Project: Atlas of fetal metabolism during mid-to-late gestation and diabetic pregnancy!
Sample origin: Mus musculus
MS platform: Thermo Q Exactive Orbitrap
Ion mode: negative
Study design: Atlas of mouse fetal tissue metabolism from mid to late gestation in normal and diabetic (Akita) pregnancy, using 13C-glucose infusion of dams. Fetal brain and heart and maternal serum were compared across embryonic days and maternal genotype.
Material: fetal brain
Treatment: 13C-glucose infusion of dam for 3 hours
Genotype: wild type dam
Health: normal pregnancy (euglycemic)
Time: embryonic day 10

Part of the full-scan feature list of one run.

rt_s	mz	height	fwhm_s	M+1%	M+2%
665	328.0577	9.4e3	87	-	-
668	304.0603	7.6e4	17	-	-
668	238.9096	2.8e4	81	-	-
668	294.9042	1.7e4	81	-	-
668	274.9058	1.3e4	71	-	-
668	216.9149	1.3e4	60	-	-
668	167.9430	1.2e4	84	-	-
668	232.9013	9.6e3	39	-	-
672	161.0079	1.9e5	17	-	-
672	183.0305	6.7e4	21	-	-
672	422.0865	5.2e4	14	-	-
672	370.0195	2.8e4	24	-	-
672	236.9207	2.2e4	71	-	-
672	187.1193	1.5e4	21	-	-
672	330.0387	1.0e4	64	-	-
676	182.9352	8.5e4	25	-	-
676	176.9408	5.4e4	78	-	-
676	196.9278	4.3e4	78	-	-
676	198.0145	2.7e4	18	-	-
676	185.0281	2.3e4	28	-	-
676	184.0601	1.8e4	158	-	-
676	240.8891	1.6e4	74	-	-
676	307.9944	1.5e4	70	-	-
676	248.0228	1.4e4	25	-	-
676	278.8897	1.1e4	60	-	-
676	158.0809	1.1e4	331	-	-
679	158.9427	1.1e5	84	-	-
679	136.9482	5.9e4	81	15	-
679	192.9185	4.9e4	81	-	-
679	116.9815	4.0e4	25	-	-
679	286.0126	3.2e4	84	-	-
679	182.9965	3.0e4	128	-	-
679	279.0722	1.9e4	18	-	-
679	189.0031	1.6e4	32	-	-
679	126.0295	1.5e4	42	-	-
679	182.9262	1.5e4	77	-	-
679	280.8726	1.2e4	39	-	-
679	178.9386	1.0e4	50	-	-
679	168.9475	9.6e3	46	-	-
679	294.8669	9.3e3	35	-	-
